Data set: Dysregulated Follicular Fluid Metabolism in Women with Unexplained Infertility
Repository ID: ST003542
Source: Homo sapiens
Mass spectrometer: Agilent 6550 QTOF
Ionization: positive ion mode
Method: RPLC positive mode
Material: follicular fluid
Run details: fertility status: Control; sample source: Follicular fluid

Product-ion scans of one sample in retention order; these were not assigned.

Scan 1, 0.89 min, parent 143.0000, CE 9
m/z 100.0295 [27%]; 100.9288 [100%]; 101.0226 [51%]; 102.9324 [43%]; 103.9635 [22%]; 104.9489 [32%]; 118.0609 [53%]; 124.9668 [26%]; 124.9861 [23%]; 125.0211 [95%]; 127.0192 [75%]

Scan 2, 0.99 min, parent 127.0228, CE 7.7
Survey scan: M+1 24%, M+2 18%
m/z 101.0172 [2%]; 102.0191 [1%]; 110.0072 [5%]; 114.9698 [1%]; 127.0224 [100%]

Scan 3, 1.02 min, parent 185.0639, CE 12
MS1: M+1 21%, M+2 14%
m/z 100.0344 [4%]; 101.0049 [6%]; 114.0137 [9%]; 116.9962 [3%]; 126.0278 [5%]; 127.0223 [100%]; 128.0257 [7%]; 129.0189 [7%]; 139.0552 [7%]

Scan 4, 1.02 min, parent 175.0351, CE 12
m/z 116.9935 [100%]; 117.9910 [29%]; 118.9901 [14%]; 140.0542 [6%]; 141.0494 [3%]

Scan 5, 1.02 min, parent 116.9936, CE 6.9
m/z 116.9930 [100%]

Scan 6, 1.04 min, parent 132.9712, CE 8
m/z 101.9747 [31%]; 116.9931 [100%]

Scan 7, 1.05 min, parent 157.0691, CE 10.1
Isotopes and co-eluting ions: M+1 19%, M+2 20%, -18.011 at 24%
m/z 110.0691 [38%]; 116.9928 [100%]; 139.0709 [10%]

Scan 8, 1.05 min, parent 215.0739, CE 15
m/z 116.9932 [100%]; 117.9929 [22%]; 175.0358 [6%]; 196.0778 [11%]

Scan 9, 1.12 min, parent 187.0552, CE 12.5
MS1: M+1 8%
m/z 187.0552 [100%]

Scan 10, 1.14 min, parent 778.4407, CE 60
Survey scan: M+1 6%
m/z 133.9886 [12%]; 134.0174 [29%]; 135.0008 [100%]; 150.0096 [15%]; 152.9715 [19%]; 169.9815 [20%]; 172.9779 [15%]; 177.0557 [21%]; 191.0382 [87%]; 216.9200 [20%]; 226.0407 [21%]; 248.0232 [15%]; 250.9110 [15%]; 256.8205 [15%]; 259.9948 [23%]; 260.9391 [12%]; 262.9418 [15%]; 288.8549 [12%]; 290.8523 [12%]; 322.8139 [18%]; 365.9326 [11%]; 426.9203 [11%]

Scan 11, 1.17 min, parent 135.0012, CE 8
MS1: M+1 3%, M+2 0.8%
m/z 134.8809 [7%]; 135.0022 [100%]

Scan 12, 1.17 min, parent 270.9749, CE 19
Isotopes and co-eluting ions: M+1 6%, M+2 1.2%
m/z 134.0163 [10%]; 135.0004 [100%]

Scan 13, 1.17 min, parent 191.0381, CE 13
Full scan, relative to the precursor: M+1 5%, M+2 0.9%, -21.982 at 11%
m/z 134.9984 [5%]; 151.0435 [4%]; 173.0283 [14%]; 174.0296 [3%]; 191.0386 [100%]

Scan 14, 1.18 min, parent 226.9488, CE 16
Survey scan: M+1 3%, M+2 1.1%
m/z 104.9912 [72%]; 167.0117 [100%]; 169.0534 [54%]

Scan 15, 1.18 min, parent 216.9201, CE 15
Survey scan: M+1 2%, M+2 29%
m/z 149.0165 [100%]; 159.0482 [39%]; 175.0319 [29%]; 177.0254 [8%]; 177.0588 [83%]

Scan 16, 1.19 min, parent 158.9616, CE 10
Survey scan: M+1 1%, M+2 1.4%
m/z 158.0821 [100%]

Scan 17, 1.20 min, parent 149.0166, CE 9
m/z 104.0518 [10%]; 104.9907 [18%]; 133.0309 [16%]; 149.0159 [100%]

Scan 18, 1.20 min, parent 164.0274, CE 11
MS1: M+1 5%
m/z 120.0018 [84%]; 164.0274 [100%]

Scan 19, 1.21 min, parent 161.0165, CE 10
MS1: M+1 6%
m/z 106.9152 [50%]; 115.0749 [19%]; 116.9736 [25%]; 120.0025 [15%]; 130.0789 [5%]; 161.0186 [100%]

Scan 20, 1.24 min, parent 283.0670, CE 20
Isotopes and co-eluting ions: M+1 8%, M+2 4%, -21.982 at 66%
m/z 140.9563 [1%]; 218.0900 [1%]; 219.1046 [2%]; 283.0675 [100%]

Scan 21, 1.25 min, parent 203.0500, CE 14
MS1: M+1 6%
m/z 112.1134 [7%]; 129.1393 [9%]; 146.0591 [20%]; 162.0488 [26%]; 188.0681 [12%]; 203.0499 [100%]

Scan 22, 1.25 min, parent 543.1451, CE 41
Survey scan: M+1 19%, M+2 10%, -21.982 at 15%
m/z 283.0664 [100%]; 284.0701 [4%]

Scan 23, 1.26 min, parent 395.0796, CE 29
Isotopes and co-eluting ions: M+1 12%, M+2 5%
m/z 110.0702 [4%]; 239.1031 [3%]; 283.0669 [100%]; 284.0714 [5%]

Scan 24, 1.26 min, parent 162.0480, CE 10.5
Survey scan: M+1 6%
m/z 120.0024 [6%]; 130.0834 [36%]; 131.0841 [4%]; 162.0483 [100%]

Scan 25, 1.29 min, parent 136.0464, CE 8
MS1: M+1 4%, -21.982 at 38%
m/z 134.9999 [5%]; 136.0010 [7%]; 136.0460 [100%]; 136.0868 [1%]

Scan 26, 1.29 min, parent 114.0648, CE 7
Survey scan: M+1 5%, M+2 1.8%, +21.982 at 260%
m/z 114.0648 [100%]; 114.1025 [1%]

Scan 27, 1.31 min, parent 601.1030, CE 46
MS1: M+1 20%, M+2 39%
m/z 136.0476 [2%]; 236.0389 [3%]; 248.0827 [2%]; 283.0663 [100%]; 284.0677 [3%]; 372.9609 [2%]

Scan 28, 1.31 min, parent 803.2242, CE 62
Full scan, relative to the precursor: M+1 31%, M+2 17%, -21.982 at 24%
m/z 135.0023 [5%]; 162.0462 [7%]; 176.0368 [18%]; 186.0453 [3%]; 202.0415 [3%]; 219.0806 [3%]; 240.0046 [6%]; 249.0557 [11%]; 283.0667 [100%]; 284.0724 [9%]; 285.0563 [6%]; 289.0613 [4%]; 291.0649 [4%]; 295.0606 [4%]; 322.9951 [3%]; 344.0536 [5%]; 367.0406 [3%]; 414.0590 [3%]; 424.9940 [3%]; 528.8450 [4%]; 537.6430 [3%]; 590.2023 [4%]

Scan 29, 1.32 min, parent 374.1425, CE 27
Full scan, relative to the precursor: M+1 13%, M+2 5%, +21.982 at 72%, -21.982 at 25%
m/z 134.0169 [3%]; 136.0455 [4%]; 157.1311 [7%]; 162.0485 [2%]; 176.0617 [3%]; 261.0851 [100%]; 262.0883 [8%]

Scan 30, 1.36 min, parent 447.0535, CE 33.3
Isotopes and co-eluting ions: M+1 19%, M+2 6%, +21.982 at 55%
m/z 127.9941 [35%]; 136.0471 [21%]; 151.0301 [57%]; 162.0462 [38%]; 163.0035 [29%]; 170.0007 [89%]; 175.0071 [49%]; 175.0341 [73%]; 176.0631 [100%]; 177.0590 [23%]; 178.9936 [61%]; 180.0020 [64%]; 191.0376 [61%]; 194.0350 [21%]; 201.0378 [52%]; 214.0518 [86%]; 249.0602 [25%]; 283.0651 [31%]; 299.0281 [19%]; 308.0321 [29%]; 314.0512 [20%]; 316.9400 [31%]

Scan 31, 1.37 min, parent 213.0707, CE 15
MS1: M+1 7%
m/z 109.0190 [11%]; 112.0361 [7%]; 114.0637 [23%]; 136.0320 [15%]; 140.0171 [14%]; 152.0679 [25%]; 155.0069 [29%]; 163.0432 [11%]; 168.9977 [25%]; 170.0269 [12%]; 171.0320 [31%]; 177.0551 [7%]; 183.1115 [7%]; 185.1007 [23%]; 213.0706 [100%]

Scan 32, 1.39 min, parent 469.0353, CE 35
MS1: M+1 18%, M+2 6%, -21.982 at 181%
m/z 105.9863 [42%]; 111.9988 [48%]; 120.0010 [23%]; 138.0011 [27%]; 160.0310 [56%]; 162.0486 [24%]; 167.9995 [83%]; 169.9993 [80%]; 175.0300 [19%]; 176.0646 [100%]; 191.0370 [22%]; 195.0104 [17%]; 200.9794 [29%]; 205.0180 [64%]; 207.9714 [27%]; 209.9958 [20%]; 210.0447 [26%]; 210.9896 [46%]; 213.0239 [27%]; 236.0352 [35%]; 237.0380 [23%]; 283.0641 [32%]

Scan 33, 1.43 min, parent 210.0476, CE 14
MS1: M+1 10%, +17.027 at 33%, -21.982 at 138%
m/z 118.9936 [7%]; 140.0956 [1%]; 164.0639 [2%]; 210.0474 [100%]

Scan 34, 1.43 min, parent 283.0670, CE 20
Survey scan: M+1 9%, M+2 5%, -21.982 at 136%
m/z 112.0331 [5%]; 136.0607 [2%]; 140.9576 [3%]; 150.0746 [53%]; 151.0784 [4%]; 152.9580 [4%]; 157.1303 [4%]; 158.1366 [2%]; 164.9163 [1%]; 175.0317 [2%]; 216.1183 [2%]; 217.0877 [3%]; 224.0238 [1%]; 239.0405 [7%]; 283.0664 [100%]

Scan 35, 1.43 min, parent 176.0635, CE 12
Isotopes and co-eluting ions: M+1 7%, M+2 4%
m/z 103.0129 [5%]; 115.0834 [4%]; 116.0678 [20%]; 116.9898 [9%]; 117.9964 [4%]; 118.0761 [7%]; 118.9897 [6%]; 119.0278 [6%]; 130.0988 [1%]; 136.0474 [10%]; 157.1081 [6%]; 176.0626 [100%]

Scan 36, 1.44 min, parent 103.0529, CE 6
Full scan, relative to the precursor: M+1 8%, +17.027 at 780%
m/z 103.0527 [100%]; 103.1160 [1%]

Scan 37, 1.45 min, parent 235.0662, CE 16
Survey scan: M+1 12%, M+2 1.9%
m/z 101.9840 [8%]; 107.0104 [7%]; 107.0320 [2%]; 111.0191 [18%]; 116.9924 [7%]; 119.9984 [12%]; 134.0168 [10%]; 146.0565 [27%]; 150.0491 [5%]; 154.0287 [4%]; 160.0289 [11%]; 174.0146 [6%]; 175.0114 [12%]; 176.0643 [100%]; 177.0690 [7%]; 178.0158 [11%]; 189.0366 [24%]; 194.0157 [14%]; 216.0529 [8%]; 235.0685 [4%]

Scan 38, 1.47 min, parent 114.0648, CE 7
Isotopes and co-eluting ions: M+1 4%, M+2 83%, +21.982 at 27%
m/z 114.0649 [100%]; 114.1054 [1%]; 114.1248 [1%]; 114.4934 [1%]

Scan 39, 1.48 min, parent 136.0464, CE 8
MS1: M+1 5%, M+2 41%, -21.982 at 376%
m/z 101.0156 [12%]; 119.0459 [27%]; 136.0463 [100%]

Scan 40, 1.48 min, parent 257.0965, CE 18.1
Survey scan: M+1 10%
m/z 112.0373 [18%]; 112.0766 [1%]; 112.9521 [4%]; 140.9581 [5%]; 154.9677 [19%]; 157.0333 [13%]; 158.0306 [6%]; 240.0861 [2%]; 257.0963 [100%]

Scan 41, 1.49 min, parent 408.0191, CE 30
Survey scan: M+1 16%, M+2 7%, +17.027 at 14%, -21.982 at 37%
m/z 111.9992 [71%]; 145.9636 [27%]; 160.0289 [42%]; 164.0157 [93%]; 168.0008 [73%]; 168.9930 [30%]; 173.9961 [25%]; 176.0644 [33%]; 176.9456 [28%]; 200.9811 [45%]; 205.0226 [64%]; 210.0498 [24%]; 220.0394 [47%]; 230.1323 [31%]; 236.0393 [38%]; 238.9859 [25%]; 244.0355 [29%]; 249.0528 [32%]; 258.1282 [25%]; 261.0722 [33%]; 278.0543 [34%]; 291.0701 [100%]

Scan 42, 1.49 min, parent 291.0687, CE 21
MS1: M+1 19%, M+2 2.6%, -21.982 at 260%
m/z 107.0356 [9%]; 107.0603 [5%]; 109.0120 [5%]; 112.0213 [5%]; 116.0065 [5%]; 117.0153 [7%]; 117.9861 [12%]; 129.0007 [5%]; 138.0389 [44%]; 140.0137 [4%]; 149.0284 [4%]; 159.0250 [22%]; 176.0642 [19%]; 189.0021 [6%]; 203.9898 [4%]; 204.0268 [8%]; 211.0653 [5%]; 215.0405 [9%]; 243.0355 [6%]; 249.0602 [5%]; 262.0599 [6%]; 291.0675 [100%]

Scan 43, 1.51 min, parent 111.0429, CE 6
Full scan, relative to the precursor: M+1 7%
m/z 110.0699 [18%]; 110.9366 [1%]; 111.0424 [100%]; 111.0798 [7%]; 111.1128 [1%]

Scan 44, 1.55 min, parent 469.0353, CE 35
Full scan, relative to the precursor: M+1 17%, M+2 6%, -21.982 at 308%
m/z 105.9857 [22%]; 111.9991 [33%]; 116.9699 [14%]; 118.9868 [20%]; 133.0353 [15%]; 156.9864 [10%]; 168.0002 [52%]; 176.0644 [10%]; 194.0059 [13%]; 196.0024 [20%]; 200.9796 [53%]; 205.0193 [100%]; 206.0248 [22%]; 208.0105 [14%]; 209.9941 [9%]; 211.9876 [11%]; 223.0064 [23%]; 236.0355 [46%]; 240.9765 [17%]; 243.0352 [16%]; 250.0588 [20%]; 271.0083 [20%]

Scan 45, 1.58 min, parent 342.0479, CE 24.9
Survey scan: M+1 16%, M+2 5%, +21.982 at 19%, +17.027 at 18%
m/z 114.0615 [7%]; 124.0068 [10%]; 125.0520 [4%]; 152.0124 [5%]; 164.9165 [15%]; 174.8930 [12%]; 175.0038 [38%]; 178.9090 [9%]; 191.0426 [8%]; 209.0766 [10%]; 212.0376 [11%]; 218.0076 [12%]; 240.8686 [5%]; 250.0181 [3%]; 268.1155 [12%]; 283.0672 [100%]; 283.1115 [26%]; 284.0680 [31%]; 296.1423 [28%]

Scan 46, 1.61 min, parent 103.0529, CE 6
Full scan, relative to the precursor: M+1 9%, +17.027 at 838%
m/z 102.0441 [16%]; 102.0895 [4%]; 103.0528 [100%]

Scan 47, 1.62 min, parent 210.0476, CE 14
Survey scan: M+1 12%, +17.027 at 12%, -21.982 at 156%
m/z 104.9923 [12%]; 128.9613 [10%]; 132.0414 [13%]; 136.0734 [51%]; 137.0780 [14%]; 142.0630 [7%]; 144.9430 [17%]; 146.0566 [25%]; 147.1188 [6%]; 150.9130 [5%]; 151.1127 [9%]; 163.0344 [18%]; 165.0100 [11%]; 174.0531 [30%]; 177.0228 [19%]; 192.0636 [17%]; 193.0744 [10%]; 210.0473 [100%]

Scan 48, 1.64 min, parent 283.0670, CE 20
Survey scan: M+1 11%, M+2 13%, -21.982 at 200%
m/z 100.9894 [3%]; 110.0690 [1%]; 117.0556 [3%]; 119.0468 [1%]; 123.0729 [3%]; 126.0324 [1%]; 129.9956 [3%]; 148.9746 [5%]; 150.0742 [17%]; 152.0517 [3%]; 162.0665 [1%]; 164.9171 [4%]; 183.0482 [1%]; 207.9451 [1%]; 208.9412 [3%]; 212.0734 [2%]; 224.0289 [2%]; 225.0832 [3%]; 263.0587 [3%]; 283.0666 [100%]

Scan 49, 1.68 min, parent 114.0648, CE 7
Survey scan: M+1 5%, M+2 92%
m/z 113.9611 [3%]; 114.0647 [100%]

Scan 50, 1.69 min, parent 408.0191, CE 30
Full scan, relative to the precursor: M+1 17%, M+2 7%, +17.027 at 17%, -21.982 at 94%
m/z 109.0597 [20%]; 111.9992 [38%]; 125.0147 [29%]; 138.0049 [16%]; 139.0214 [16%]; 148.9322 [19%]; 162.0619 [15%]; 168.0122 [25%]; 175.0672 [14%]; 177.9968 [11%]; 182.9375 [12%]; 193.9997 [16%]; 199.9726 [14%]; 205.0180 [100%]; 206.0261 [28%]; 219.2590 [7%]; 236.0376 [29%]; 240.9064 [13%]; 243.1115 [10%]; 251.0158 [10%]; 283.0883 [17%]; 345.0685 [8%]

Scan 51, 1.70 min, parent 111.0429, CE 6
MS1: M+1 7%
m/z 110.0690 [2%]; 111.0426 [100%]; 111.0795 [3%]; 111.0866 [3%]; 111.1458 [1%]

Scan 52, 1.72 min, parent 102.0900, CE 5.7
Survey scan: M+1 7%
m/z 101.1066 [2%]; 102.0432 [6%]; 102.0898 [100%]; 102.1353 [1%]

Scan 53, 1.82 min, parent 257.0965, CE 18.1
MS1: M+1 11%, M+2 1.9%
m/z 101.0576 [17%]; 112.9586 [7%]; 120.9511 [60%]; 122.9440 [9%]; 138.9026 [7%]; 138.9616 [51%]; 140.9578 [16%]; 141.0554 [16%]; 141.8154 [7%]; 142.0329 [20%]; 144.9933 [8%]; 154.9679 [10%]; 156.1014 [14%]; 161.9862 [2%]; 180.9847 [7%]; 181.0529 [12%]; 181.9825 [7%]; 197.0044 [11%]; 198.0697 [4%]; 198.9987 [29%]; 257.0944 [100%]

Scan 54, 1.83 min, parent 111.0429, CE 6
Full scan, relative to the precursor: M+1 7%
m/z 110.0548 [2%]; 110.0691 [5%]; 111.0426 [100%]; 111.0762 [1%]

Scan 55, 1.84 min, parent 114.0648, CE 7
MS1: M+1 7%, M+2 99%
m/z 113.0618 [2%]; 113.9612 [3%]; 114.0642 [100%]; 114.1124 [1%]

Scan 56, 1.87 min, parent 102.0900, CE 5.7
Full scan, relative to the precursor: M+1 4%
m/z 101.0576 [4%]; 102.0901 [100%]; 102.1253 [3%]

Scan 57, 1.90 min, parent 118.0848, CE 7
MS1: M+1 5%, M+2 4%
m/z 118.0851 [100%]; 118.1439 [1%]

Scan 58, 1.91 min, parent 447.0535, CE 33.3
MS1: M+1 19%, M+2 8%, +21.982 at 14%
m/z 119.9987 [47%]; 123.9836 [11%]; 129.0285 [10%]; 141.0332 [52%]; 150.9758 [31%]; 151.0307 [33%]; 165.0146 [13%]; 172.0283 [100%]; 175.0036 [30%]; 178.9975 [47%]; 179.9448 [68%]; 191.0087 [53%]; 192.0016 [20%]; 202.0316 [22%]; 217.9921 [39%]; 299.0040 [19%]; 312.9600 [26%]; 328.9145 [46%]; 331.0619 [26%]; 341.0025 [22%]; 358.8579 [45%]

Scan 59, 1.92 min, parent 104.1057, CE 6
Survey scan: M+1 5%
m/z 104.1057 [100%]

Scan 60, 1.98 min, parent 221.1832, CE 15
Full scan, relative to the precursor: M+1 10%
m/z 104.1057 [100%]; 105.1089 [3%]

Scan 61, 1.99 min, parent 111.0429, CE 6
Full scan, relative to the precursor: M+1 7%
m/z 111.0429 [100%]; 111.0786 [1%]; 111.4226 [2%]

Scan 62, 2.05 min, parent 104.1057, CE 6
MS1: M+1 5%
m/z 104.1058 [100%]

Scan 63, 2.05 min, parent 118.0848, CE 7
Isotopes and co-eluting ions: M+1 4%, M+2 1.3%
m/z 118.0848 [100%]; 118.1436 [1%]
